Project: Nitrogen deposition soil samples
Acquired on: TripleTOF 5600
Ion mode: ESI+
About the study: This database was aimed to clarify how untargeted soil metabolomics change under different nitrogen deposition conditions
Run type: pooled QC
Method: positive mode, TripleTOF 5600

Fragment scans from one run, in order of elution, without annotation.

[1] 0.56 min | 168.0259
85.9724	100
68.9846	79
83.0354	63
110.0064	30
81.0204	28
126.9949	25
84.9610	23
127.0258	17
145.0356	13
55.9810	9
59.0522	4

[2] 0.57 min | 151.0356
68.9838	100
110.0088	20
114.9887	17
66.0207	14
86.9928	10
96.9888	3

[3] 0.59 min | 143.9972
84.9594	100
40.9721	16
71.9517	14
56.9655	3

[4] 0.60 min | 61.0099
43.0191	100
40.4956	99
56.9660	60
43.9566	18
49.9881	14
44.9978	9
55.9573	7
43.9616	4

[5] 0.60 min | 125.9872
84.9610	100
40.9736	28
71.9534	21
56.9665	5
55.9589	3

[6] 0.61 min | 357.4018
214.9177	100
140.9144	60
198.9390	46
170.9280	37
84.9586	27
96.9275	3

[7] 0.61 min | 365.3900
214.9177	100
140.9167	40
170.9258	28
158.9254	26
344.8888	10
84.9605	10
96.9292	4

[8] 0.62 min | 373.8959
214.9116	100
140.9130	27
344.8848	21
84.9630	17
170.9316	10
186.9314	5

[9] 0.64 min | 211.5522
98.9761	100
110.9767	24
158.9968	15
85.0291	13
68.9661	13
170.9975	10
97.0288	10
201.0053	9
71.9538	9
56.9681	9
124.9923	8
73.0289	7
41.0448	5
101.0076	5
81.0351	5
45.0372	5
185.0179	4
182.9929	4
69.0373	4
82.9805	4
111.9751	4
109.0301	4
84.9619	4
57.0372	4
94.9775	3
140.9846	3
164.9876	3
136.9896	3

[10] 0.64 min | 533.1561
362.0966	100
281.0717	44
381.0682	23
272.0651	23
191.0386	18
261.0282	17
182.0332	13
243.0167	12
158.9975	10
170.9955	9
85.0293	9
219.0170	8
441.1051	7
533.1548	6
200.0441	6
321.0463	5
182.9984	5
201.0073	5
127.0385	5
231.0171	4
145.0513	4
161.0284	3
189.0080	3
263.0591	3
441.0819	3
97.0301	3

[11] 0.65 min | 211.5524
98.9763	100
110.9759	20
85.0300	12
68.9662	12
158.9975	10
73.0307	10
56.9671	9
170.9970	9
182.9966	8
97.0296	8
71.9544	7
81.0340	6
99.9800	5
69.0372	5
131.0157	4
124.9911	4
201.0043	4
45.0373	4
43.0213	4
82.9843	4
61.0316	3
126.9722	3

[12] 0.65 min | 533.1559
362.0975	100
281.0728	36
272.0651	20
381.0729	18
261.0285	15
191.0393	14
182.0331	11
243.0201	10
533.1559	8
158.9967	7
182.9972	7
170.9964	7
231.0190	6
200.0447	6
219.0210	6
85.0293	5
441.0900	5
201.0099	5
97.0299	4
321.0493	4
73.0299	3
98.9753	3
127.0393	3
161.0282	3

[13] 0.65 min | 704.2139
362.0977	100
533.1516	49
281.0713	26
272.0648	18
191.0410	11
182.0332	8
515.1015	7
200.0429	6
381.0660	5
444.0626	4
441.0915	4
261.0359	3

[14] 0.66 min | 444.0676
444.0670	100
261.0285	62
158.9966	50
243.0191	43
98.9760	37
182.9973	37
282.0145	26
381.0701	24
201.0071	24
170.9967	20
321.0495	13
140.9864	7
110.9751	7
143.0018	6
264.0020	5
124.9913	5
219.0163	4
279.0413	4
152.9881	3
303.0399	3
156.9882	2
399.0882	2
213.0079	2

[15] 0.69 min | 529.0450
365.1076	100
466.0512	62
183.9537	21
346.0075	19
444.0636	15
243.9740	13
203.0525	12
243.0181	9
406.0259	9
261.0213	9
285.9841	9
282.0209	7
529.0405	6
381.0809	5
346.0218	5
158.9979	4
346.0396	4
366.1034	4
112.9990	3

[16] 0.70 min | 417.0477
261.0295	100
381.0676	81
243.0166	58
182.9961	53
417.0505	46
98.9761	41
201.0080	38
158.9972	22
170.9987	21
143.0033	17
321.0437	16
140.9903	10
231.0216	8
140.9809	7
321.0293	6
110.9730	6
85.0299	4
124.9904	3

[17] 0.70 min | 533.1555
362.0970	100
381.0724	55
191.0390	40
261.0328	34
201.0042	22
281.0740	20
365.0880	18
158.9977	15
231.0194	14
97.0289	14
279.0484	12
272.0755	12
262.0376	11
138.0523	11
127.0393	11
85.0316	10
161.0291	9
281.0644	8
219.0177	7
200.0492	7
98.9780	5
362.1227	4
272.0657	4
182.0339	3

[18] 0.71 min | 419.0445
158.9952	100
321.0499	99
261.0266	99
381.0703	96
182.9974	77
243.0163	76
98.9756	75
201.0079	41
170.9983	37
419.0421	25
110.9764	17
124.9901	5
85.0329	4

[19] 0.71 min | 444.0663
444.0661	100
261.0282	69
158.9967	48
243.0178	47
182.9975	38
98.9764	36
201.0075	27
282.0129	27
170.9977	24
381.0679	19
321.0540	12
110.9751	10
140.9872	8
143.0039	8
124.9916	8
231.0178	7
219.0208	6
263.9988	4
381.0917	4
203.0218	2
152.9861	2

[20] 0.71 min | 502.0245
466.0465	100
444.0748	73
183.9585	56
243.9738	52
98.9777	46
156.9359	44
158.9953	26
182.9938	24
170.9979	24
318.9829	23
444.0620	22
365.0963	20
140.9913	18
439.0355	16
243.0110	12
243.0231	12
502.0309	12
216.9523	11
201.0103	11
444.0527	11
267.9780	8
261.0309	6
303.9983	4
124.9904	4

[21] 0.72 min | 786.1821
444.0653	100
786.1805	24
381.0677	14
261.0288	12
723.1744	11
365.1147	8
321.0470	8
282.0061	6
243.0214	5
145.0408	3
163.0583	3

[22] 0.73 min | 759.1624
723.1844	100
417.0457	60
381.0715	49
261.0290	41
441.0940	31
759.1525	26
365.1156	11
417.0655	10
441.0730	6
365.0949	5
321.0510	5

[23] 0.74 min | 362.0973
98.9742	100
158.9948	84
261.0255	73
191.0367	70
170.9948	69
85.0284	59
145.0512	51
110.9747	48
201.0013	45
243.0219	41
182.9962	39
97.0268	39
272.0575	35
143.0016	32
281.0719	27
115.0434	23
185.0074	22
69.0399	13
152.9903	13
147.0601	13
140.9836	13
91.0374	10
109.0272	6

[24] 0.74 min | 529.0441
365.1041	100
466.0472	35
346.0058	20
243.9747	12
183.9563	11
444.0705	8
203.0560	7
267.9802	7
158.9977	6
112.9982	6
187.0402	5
170.0622	4

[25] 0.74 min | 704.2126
362.0994	100
163.0598	29
85.0288	23
145.0472	21
97.0267	21
365.1030	20
326.1223	19
127.0473	16
362.1658	13
325.1194	13
163.0735	4

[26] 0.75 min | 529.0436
365.1055	100
466.0518	45
243.9760	22
183.9572	18
203.0523	12
285.9910	9
444.0729	8
303.9959	6
466.0919	5
346.0092	3

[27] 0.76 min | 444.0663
444.0685	100
261.0261	88
158.9965	78
98.9757	63
243.0144	60
182.9957	57
201.0057	39
170.9983	30
282.0116	27
381.0713	27
140.9871	15
152.9884	14
321.0437	13
273.0353	12
110.9771	12
143.0028	10
124.9899	8
321.0574	7
381.0993	4
261.0567	3
219.0179	3
185.0027	3

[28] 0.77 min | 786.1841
444.0668	100
381.0708	26
261.0272	20
444.0382	16
282.0141	15
723.1893	14
321.0538	10
243.0148	8
158.9927	6
444.1252	6
145.0500	5
441.0988	5

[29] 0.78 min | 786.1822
444.0663	100
786.1829	40
381.0652	21
723.1757	11
321.0492	10
261.0296	8
282.0114	7
243.0119	3

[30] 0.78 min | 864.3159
522.1992	100
325.1216	76
325.1056	47
163.0557	32
487.1722	26
444.0569	18
85.0331	16
365.1015	11
145.0492	7
505.1607	7
204.0817	4
